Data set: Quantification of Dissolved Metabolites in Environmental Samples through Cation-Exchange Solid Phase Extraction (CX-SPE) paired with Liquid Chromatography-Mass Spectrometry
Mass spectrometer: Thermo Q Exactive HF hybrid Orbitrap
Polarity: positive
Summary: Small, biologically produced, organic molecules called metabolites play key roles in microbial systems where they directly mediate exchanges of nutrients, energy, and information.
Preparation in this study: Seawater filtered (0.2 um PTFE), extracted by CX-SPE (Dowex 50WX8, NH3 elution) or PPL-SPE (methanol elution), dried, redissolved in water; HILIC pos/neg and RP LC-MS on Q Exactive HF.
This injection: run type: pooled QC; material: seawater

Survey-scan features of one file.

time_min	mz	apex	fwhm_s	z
9.81	83.061	3.6e6	5	1
9.81	181.012	3.5e6	4	-
9.81	126.103	2.9e6	3	-
9.81	186.124	2.4e6	4	-
9.81	129.103	2.4e6	3	-
9.81	110.072	2.3e6	4	-
9.81	60.064	2.1e6	855	-
9.81	140.082	2.0e6	3	-
9.81	130.098	1.9e6	3	-
9.81	154.098	1.7e6	3	-
9.81	118.087	1.6e6	4	-
9.81	151.098	1.6e6	3	-
9.81	109.076	1.5e6	4	-
9.81	99.092	1.5e6	3	-
9.81	136.087	1.5e6	3	-
9.81	102.067	1.5e6	3	-
9.81	127.087	1.4e6	3	-
9.81	150.103	1.4e6	4	-
9.81	115.087	1.4e6	4	-
9.81	122.072	1.4e6	3	-
9.81	138.103	1.3e6	4	-
9.81	165.114	1.1e6	4	-
9.81	103.087	1.1e6	3	-
9.81	163.098	1.1e6	4	-
9.81	60.045	1.0e6	24	-
9.81	142.098	9.9e5	3	-
9.81	168.113	9.9e5	3	-
9.81	113.071	9.7e5	4	-
9.81	125.082	9.2e5	4	-
9.81	126.066	8.8e5	3	-
9.81	125.071	8.2e5	4	-
9.81	140.118	7.9e5	4	-
9.81	178.109	7.8e5	3	-
9.81	155.093	7.5e5	3	-
9.81	100.087	7.5e5	4	-
9.81	167.093	7.3e5	6	-
9.81	175.098	7.3e5	6	-
9.81	99.056	7.1e5	4	-
9.81	145.097	6.9e5	4	-
9.81	125.108	6.8e5	4	-
9.81	149.082	6.7e5	4	-
9.81	148.087	6.6e5	4	-
9.81	60.058	6.5e5	24	-
9.81	128.082	6.3e5	4	-
9.81	117.103	6.2e5	3	-
9.81	166.098	6.2e5	4	-
9.81	117.066	6.0e5	4	-
9.81	190.109	5.8e5	4	-
9.81	89.072	5.7e5	3	-
9.81	195.124	5.4e5	4	-
9.81	131.082	5.3e5	4	-
9.81	84.056	5.2e5	4	-
9.81	114.067	5.2e5	4	-
9.81	139.087	5.0e5	4	-
9.81	154.134	5.0e5	5	-
9.81	139.123	4.7e5	4	-
9.81	156.077	4.7e5	4	-
9.81	143.118	4.6e5	4	-
9.81	207.124	4.6e5	6	-
9.81	138.066	4.5e5	4	-
9.81	226.122	4.3e5	4	-
9.81	152.082	4.3e5	4	-
9.81	170.093	4.2e5	4	-
9.81	201.135	4.1e5	7	-
9.81	86.061	4.1e5	10	-
9.81	160.097	4.0e5	4	-
9.81	72.082	4.0e5	20	-
9.81	100.051	3.9e5	3	-
9.81	189.114	3.9e5	5	-
9.81	381.110	3.8e5	6	-
9.81	70.066	3.7e5	4	-
9.81	153.077	3.5e5	4	-
9.81	231.135	3.5e5	4	-
9.81	176.093	3.3e5	5	-
9.81	340.083	3.3e5	178	-
9.81	123.092	3.3e5	4	-
9.81	169.097	3.3e5	5	-
9.81	141.066	3.2e5	5	-
9.81	141.114	3.2e5	5	-
9.81	162.103	3.2e5	5	-
9.81	198.124	3.0e5	4	-
9.81	232.120	2.9e5	4	-
9.81	146.093	2.9e5	3	-
9.81	157.097	2.9e5	4	-
9.81	123.056	2.8e5	5	-
9.81	134.071	2.8e5	4	-
9.81	96.056	2.8e5	4	-
9.81	88.076	2.7e5	194	-
9.81	218.140	2.7e5	4	-
9.81	168.069	2.7e5	4	-
9.81	108.056	2.7e5	5	-
9.81	229.120	2.6e5	4	-
9.81	155.082	2.6e5	3	-
9.81	230.140	2.6e5	4	-
9.81	160.108	2.5e5	5	-
9.81	195.088	2.5e5	4	-
9.81	71.061	2.5e5	4	-
9.81	144.078	2.4e5	9	-
9.81	246.135	2.4e5	6	-
9.81	187.108	2.4e5	4	-
